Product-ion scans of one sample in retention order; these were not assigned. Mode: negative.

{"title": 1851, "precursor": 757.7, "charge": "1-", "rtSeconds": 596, "mz_array": [126.9, 283.3, 284.3, 473.4], "intensity_array": [3, 100, 17, 3]}

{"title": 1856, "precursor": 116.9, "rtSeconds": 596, "mz_array": [116.9], "intensity_array": [100]}

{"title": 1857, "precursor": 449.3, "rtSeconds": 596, "mz_array": [126.9, 283.3, 363.2, 364.2, 433.3, 434.3], "intensity_array": [12, 23, 100, 18, 32, 31]}

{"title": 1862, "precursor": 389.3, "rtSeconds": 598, "mz_array": [329.3], "intensity_array": [100]}

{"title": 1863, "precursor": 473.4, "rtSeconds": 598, "mz_array": [473.4], "intensity_array": [100]}

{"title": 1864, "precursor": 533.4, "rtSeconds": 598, "mz_array": [126.9, 297.2, 473.4, 474.4, 475.4, 533.4], "intensity_array": [12, 2, 100, 48, 9, 8]}

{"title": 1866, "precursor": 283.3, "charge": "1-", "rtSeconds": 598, "mz_array": [265.3, 283.3], "intensity_array": [1, 100]}

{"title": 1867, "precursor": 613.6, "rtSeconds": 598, "mz_array": [283.3, 284.3], "intensity_array": [100, 17]}

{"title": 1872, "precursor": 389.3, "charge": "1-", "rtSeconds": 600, "mz_array": [329.3], "intensity_array": [100]}

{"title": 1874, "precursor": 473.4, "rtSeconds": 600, "mz_array": [219.1, 219.1, 387.3, 473.4], "intensity_array": [29, 19, 20, 100]}

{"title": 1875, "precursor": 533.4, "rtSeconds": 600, "mz_array": [126.9, 464.5, 473.4, 474.4, 475.4, 533.3], "intensity_array": [8, 2, 100, 37, 7, 3]}

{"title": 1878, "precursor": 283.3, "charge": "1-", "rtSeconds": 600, "mz_array": [265.3, 283.3], "intensity_array": [1, 100]}

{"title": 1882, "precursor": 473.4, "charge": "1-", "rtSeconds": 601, "mz_array": [126.9, 473.4], "intensity_array": [14, 100]}

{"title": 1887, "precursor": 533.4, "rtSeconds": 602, "mz_array": [126.9, 219.1, 473.4, 474.4, 475.4, 533.3], "intensity_array": [6, 2, 100, 35, 12, 3]}

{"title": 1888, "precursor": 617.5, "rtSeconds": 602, "mz_array": [126.9, 283.3, 284.3, 285.3, 310.3, 363.2, 364.2, 480.0, 531.4, 532.4, 601.4, 601.5, 602.5, 617.5], "intensity_array": [19, 71, 100, 49, 7, 64, 10, 7, 41, 11, 9, 51, 19, 24]}

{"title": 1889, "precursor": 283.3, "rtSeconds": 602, "mz_array": [281.2, 283.3], "intensity_array": [1, 100]}

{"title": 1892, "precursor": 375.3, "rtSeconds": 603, "mz_array": [295.0], "intensity_array": [100]}

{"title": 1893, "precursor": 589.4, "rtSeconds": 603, "mz_array": [124.9, 241.2, 242.2, 255.2, 283.3, 284.3, 533.4, 534.4, 535.4, 589.5], "intensity_array": [21, 74, 10, 56, 96, 22, 17, 17, 13, 100]}

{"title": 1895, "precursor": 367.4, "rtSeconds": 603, "mz_array": [306.2, 367.4], "intensity_array": [28, 100]}

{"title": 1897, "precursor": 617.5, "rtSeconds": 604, "mz_array": [126.9, 283.3, 284.3, 285.3, 309.3, 363.2, 364.2, 531.4, 532.4, 533.4, 601.4, 602.4, 617.4, 617.5], "intensity_array": [24, 65, 43, 37, 20, 99, 40, 57, 39, 19, 100, 26, 28, 34]}

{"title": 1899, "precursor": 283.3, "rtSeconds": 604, "mz_array": [281.2, 283.3], "intensity_array": [1, 100]}

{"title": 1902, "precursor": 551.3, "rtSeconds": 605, "mz_array": [531.4, 533.3, 534.4], "intensity_array": [49, 100, 64]}

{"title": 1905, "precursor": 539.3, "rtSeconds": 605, "mz_array": [126.9, 126.9, 255.2, 389.3], "intensity_array": [72, 100, 55, 59]}

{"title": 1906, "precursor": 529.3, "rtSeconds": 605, "mz_array": [529.5], "intensity_array": [100]}

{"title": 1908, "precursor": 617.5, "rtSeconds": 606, "mz_array": [126.9, 283.3, 284.3, 285.3, 363.2, 364.2, 478.7, 531.4, 532.4, 601.5, 602.5, 603.4, 617.4, 617.5], "intensity_array": [33, 100, 29, 16, 40, 18, 12, 41, 28, 75, 31, 14, 15, 33]}

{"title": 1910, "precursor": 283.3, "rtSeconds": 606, "mz_array": [239.1, 281.2, 283.3], "intensity_array": [1, 1, 100]}

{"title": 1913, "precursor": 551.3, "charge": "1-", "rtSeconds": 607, "mz_array": [126.9, 533.4, 534.4], "intensity_array": [34, 100, 28]}

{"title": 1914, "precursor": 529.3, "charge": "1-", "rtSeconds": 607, "mz_array": [529.5], "intensity_array": [100]}

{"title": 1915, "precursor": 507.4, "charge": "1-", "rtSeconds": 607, "mz_array": [126.9], "intensity_array": [100]}

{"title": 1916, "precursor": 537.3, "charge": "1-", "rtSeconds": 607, "mz_array": [124.9, 126.9, 126.9, 296.2, 475.4, 476.4], "intensity_array": [25, 46, 61, 25, 100, 83]}

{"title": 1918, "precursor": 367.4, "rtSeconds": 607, "mz_array": [307.2, 367.4], "intensity_array": [16, 100]}

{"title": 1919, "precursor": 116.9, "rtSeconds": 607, "mz_array": [116.9], "intensity_array": [100]}

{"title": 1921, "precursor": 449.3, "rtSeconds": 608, "mz_array": [363.2, 364.2, 365.2, 405.3, 433.3, 433.9, 434.3, 435.3], "intensity_array": [65, 39, 23, 16, 100, 13, 37, 20]}

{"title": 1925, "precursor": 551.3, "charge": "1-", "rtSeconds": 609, "mz_array": [296.0, 533.4, 534.4], "intensity_array": [51, 100, 73]}

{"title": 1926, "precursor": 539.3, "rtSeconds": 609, "mz_array": [126.9, 126.9, 389.3, 479.3], "intensity_array": [68, 100, 48, 40]}

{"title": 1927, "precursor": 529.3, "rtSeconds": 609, "mz_array": [179.5, 529.4, 529.5], "intensity_array": [38, 38, 100]}

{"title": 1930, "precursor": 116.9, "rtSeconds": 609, "mz_array": [100.9, 116.9], "intensity_array": [89, 100]}

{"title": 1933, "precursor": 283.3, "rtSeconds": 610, "mz_array": [265.3, 283.3], "intensity_array": [1, 100]}

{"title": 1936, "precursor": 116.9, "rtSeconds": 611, "mz_array": [100.9, 116.9], "intensity_array": [46, 100]}

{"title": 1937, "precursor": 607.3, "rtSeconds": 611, "mz_array": [126.9, 128.9, 516.5, 531.4], "intensity_array": [100, 30, 34, 30]}

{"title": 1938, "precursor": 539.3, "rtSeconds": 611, "mz_array": [124.9, 126.9, 229.1, 255.2], "intensity_array": [79, 65, 67, 100]}

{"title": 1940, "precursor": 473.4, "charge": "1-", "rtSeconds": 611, "mz_array": [219.1, 473.4], "intensity_array": [13, 100]}

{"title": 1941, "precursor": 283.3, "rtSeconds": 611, "mz_array": [281.2, 283.3], "intensity_array": [1, 100]}

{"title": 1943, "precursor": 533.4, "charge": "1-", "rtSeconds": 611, "mz_array": [126.9, 473.4, 474.4, 475.4, 533.4], "intensity_array": [5, 100, 46, 5, 4]}

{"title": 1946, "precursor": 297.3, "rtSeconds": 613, "mz_array": [221.1, 297.2, 297.2, 297.3], "intensity_array": [19, 8, 7, 100]}

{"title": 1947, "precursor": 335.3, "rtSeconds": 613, "mz_array": [335.3], "intensity_array": [100]}

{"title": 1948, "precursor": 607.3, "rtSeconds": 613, "mz_array": [113.0, 116.9, 126.9, 137.1, 235.1, 605.5], "intensity_array": [20, 25, 100, 25, 19, 20]}

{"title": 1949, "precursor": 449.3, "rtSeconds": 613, "mz_array": [283.3, 363.2, 364.2, 405.3, 433.3, 434.3], "intensity_array": [7, 100, 27, 9, 51, 19]}

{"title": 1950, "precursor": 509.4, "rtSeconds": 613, "mz_array": [126.9, 363.2, 437.4], "intensity_array": [100, 33, 37]}

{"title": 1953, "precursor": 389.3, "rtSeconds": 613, "mz_array": [329.3], "intensity_array": [100]}

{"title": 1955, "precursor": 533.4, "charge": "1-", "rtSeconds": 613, "mz_array": [126.9, 138.9, 279.2, 473.4, 474.4, 475.4], "intensity_array": [5, 2, 3, 100, 37, 11]}

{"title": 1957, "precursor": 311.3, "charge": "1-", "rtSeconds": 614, "mz_array": [265.3, 311.3, 311.7], "intensity_array": [2, 100, 2]}

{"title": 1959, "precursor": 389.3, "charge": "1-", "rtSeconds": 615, "mz_array": [329.3, 330.3, 389.3], "intensity_array": [100, 98, 89]}

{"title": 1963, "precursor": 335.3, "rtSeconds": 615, "mz_array": [335.3], "intensity_array": [100]}

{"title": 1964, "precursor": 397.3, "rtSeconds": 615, "mz_array": [337.3, 355.3], "intensity_array": [65, 100]}

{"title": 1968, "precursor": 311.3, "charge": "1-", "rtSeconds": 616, "mz_array": [274.9, 311.2, 311.3, 311.3], "intensity_array": [1, 2, 1, 100]}

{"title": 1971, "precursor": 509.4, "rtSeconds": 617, "mz_array": [126.9], "intensity_array": [100]}

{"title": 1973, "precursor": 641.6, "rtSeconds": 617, "mz_array": [124.9, 126.9, 161.1, 178.3, 227.7, 283.3, 309.3, 310.3, 311.3, 312.3, 313.3, 514.7, 641.6], "intensity_array": [3, 10, 5, 3, 2, 7, 6, 7, 100, 16, 3, 2, 8]}

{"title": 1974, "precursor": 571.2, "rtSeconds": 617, "mz_array": [126.9, 571.0, 571.3], "intensity_array": [100, 58, 61]}

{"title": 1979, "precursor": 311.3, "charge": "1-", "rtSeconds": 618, "mz_array": [221.1, 311.3], "intensity_array": [2, 100]}

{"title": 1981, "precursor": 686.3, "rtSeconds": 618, "mz_array": [126.9, 221.2, 255.2, 476.3, 641.6, 642.6], "intensity_array": [26, 17, 22, 18, 100, 30]}

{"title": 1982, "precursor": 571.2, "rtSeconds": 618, "mz_array": [126.9, 140.9], "intensity_array": [86, 100]}

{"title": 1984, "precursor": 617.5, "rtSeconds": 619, "mz_array": [126.9, 126.9, 283.3, 284.3, 311.3, 363.2, 364.2, 531.4, 532.4, 601.4, 602.5, 603.5, 617.5, 617.5], "intensity_array": [21, 23, 58, 46, 17, 100, 54, 79, 32, 71, 35, 10, 14, 17]}

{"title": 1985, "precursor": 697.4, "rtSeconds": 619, "mz_array": [126.9, 221.0, 236.1, 237.1, 283.3, 312.3, 367.4, 621.4, 653.4, 697.4], "intensity_array": [100, 11, 32, 11, 8, 10, 13, 8, 11, 47]}

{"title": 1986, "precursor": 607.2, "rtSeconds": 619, "mz_array": [126.9, 531.4], "intensity_array": [100, 86]}

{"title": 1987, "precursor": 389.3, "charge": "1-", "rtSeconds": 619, "mz_array": [329.3, 389.3], "intensity_array": [100, 30]}

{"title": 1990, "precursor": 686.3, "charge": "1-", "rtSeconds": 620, "mz_array": [116.9, 126.9, 134.9, 312.3, 313.2, 356.3, 476.3, 641.6, 642.6], "intensity_array": [18, 69, 19, 33, 16, 18, 21, 100, 40]}

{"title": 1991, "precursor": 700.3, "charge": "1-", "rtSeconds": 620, "mz_array": [126.9, 167.0, 265.0, 312.3, 476.3, 496.2, 497.3, 516.3, 517.3, 560.3, 641.6, 642.6, 698.4, 700.4], "intensity_array": [24, 4, 5, 44, 16, 6, 4, 9, 7, 9, 100, 36, 6, 5]}

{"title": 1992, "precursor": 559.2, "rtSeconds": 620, "mz_array": [124.9, 126.9, 227.2, 228.2, 501.4], "intensity_array": [100, 61, 15, 9, 10]}

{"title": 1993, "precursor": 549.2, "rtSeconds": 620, "mz_array": [126.9, 174.8, 211.0, 533.3], "intensity_array": [100, 95, 48, 53]}

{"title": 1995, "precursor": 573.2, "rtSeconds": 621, "mz_array": [126.9, 138.9, 140.9, 439.6], "intensity_array": [100, 34, 38, 31]}

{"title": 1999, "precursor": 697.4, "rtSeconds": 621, "mz_array": [126.9, 236.1, 312.3, 365.2, 367.4, 582.4, 652.6, 653.4, 697.4], "intensity_array": [100, 15, 12, 9, 11, 12, 15, 9, 46]}

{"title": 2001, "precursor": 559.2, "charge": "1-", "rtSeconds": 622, "mz_array": [124.9, 126.9, 126.9, 227.2], "intensity_array": [100, 14, 68, 21]}

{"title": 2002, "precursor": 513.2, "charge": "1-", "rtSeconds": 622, "mz_array": [126.9], "intensity_array": [100]}

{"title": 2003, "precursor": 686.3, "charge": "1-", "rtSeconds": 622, "mz_array": [101.9, 126.9, 283.3, 312.3, 641.6, 642.6], "intensity_array": [16, 41, 18, 18, 100, 39]}

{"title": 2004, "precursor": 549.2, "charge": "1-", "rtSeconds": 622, "mz_array": [111.1, 174.8, 531.4, 533.3], "intensity_array": [51, 100, 65, 80]}

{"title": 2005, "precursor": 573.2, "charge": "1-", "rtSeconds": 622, "mz_array": [126.9, 138.9, 140.9, 299.0, 365.2, 509.3], "intensity_array": [58, 56, 100, 26, 26, 28]}

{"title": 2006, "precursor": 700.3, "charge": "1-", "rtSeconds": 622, "mz_array": [126.9, 304.1, 312.3, 313.3, 456.3, 456.3, 476.3, 496.3, 496.3, 516.3, 641.6, 642.6], "intensity_array": [27, 3, 33, 9, 5, 4, 6, 5, 4, 7, 100, 30]}

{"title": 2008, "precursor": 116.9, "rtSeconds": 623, "mz_array": [100.9, 116.9], "intensity_array": [44, 100]}

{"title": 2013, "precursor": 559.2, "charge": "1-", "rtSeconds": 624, "mz_array": [124.9, 126.9, 126.9, 215.2, 228.2], "intensity_array": [100, 22, 91, 12, 11]}

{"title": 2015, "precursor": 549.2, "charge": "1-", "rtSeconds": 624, "mz_array": [172.8, 314.3, 463.3, 531.4, 533.4], "intensity_array": [65, 30, 36, 40, 100]}

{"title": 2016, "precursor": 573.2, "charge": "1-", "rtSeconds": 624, "mz_array": [126.9, 138.9, 140.9, 241.2, 514.4], "intensity_array": [100, 78, 51, 33, 39]}

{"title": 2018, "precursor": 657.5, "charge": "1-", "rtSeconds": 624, "mz_array": [126.9, 255.2, 269.2, 281.2, 282.3, 297.3, 437.3, 593.3, 611.3, 655.4, 657.4, 657.5], "intensity_array": [19, 42, 14, 15, 14, 14, 13, 11, 18, 34, 10, 100]}

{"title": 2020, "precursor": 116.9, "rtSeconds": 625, "mz_array": [100.9, 116.9], "intensity_array": [56, 100]}

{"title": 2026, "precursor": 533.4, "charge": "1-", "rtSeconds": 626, "mz_array": [457.4, 473.4, 474.4, 475.4, 533.4], "intensity_array": [2, 100, 44, 9, 4]}

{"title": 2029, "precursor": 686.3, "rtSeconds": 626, "mz_array": [126.9, 283.3, 312.3, 641.6, 642.6, 684.5], "intensity_array": [31, 15, 16, 100, 50, 34]}

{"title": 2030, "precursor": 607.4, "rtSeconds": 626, "mz_array": [116.9], "intensity_array": [100]}

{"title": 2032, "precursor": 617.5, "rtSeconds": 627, "mz_array": [126.9, 145.0, 283.3, 284.3, 285.3, 363.2, 364.2, 531.4, 532.4, 601.5, 602.5, 603.4, 603.5, 617.5], "intensity_array": [9, 8, 31, 19, 11, 79, 25, 82, 15, 100, 52, 10, 10, 51]}

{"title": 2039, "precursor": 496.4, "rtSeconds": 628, "mz_array": [336.3, 337.3, 363.2, 364.2, 365.2, 433.3, 434.3], "intensity_array": [13, 12, 100, 57, 24, 86, 32]}

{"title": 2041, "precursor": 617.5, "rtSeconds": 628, "mz_array": [124.9, 126.9, 283.3, 284.3, 284.3, 285.3, 363.2, 364.2, 531.4, 532.4, 533.4, 601.4, 602.4, 617.5], "intensity_array": [26, 46, 31, 18, 46, 28, 95, 10, 85, 35, 13, 100, 44, 50]}

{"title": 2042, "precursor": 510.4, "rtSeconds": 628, "mz_array": [336.3, 363.2, 433.3], "intensity_array": [100, 16, 15]}

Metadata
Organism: Asparagopsis taxiformis
Instrument: Bruker timsTOF
Sampling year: 2021
Material: gametophyte thalli
Time: Fall
Sample: chromatography: Reversed phase; Phenomenex Kinetex C18 (50 x 2.1mm,1.7um); fractiontype: F'
Data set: Seasonal Signatures in Asparagopsis taxiformis (Rhodophyta) Holobiont: Linking Epiphytic Microbial Communities, Metabolite Profiles, and Bioactivity
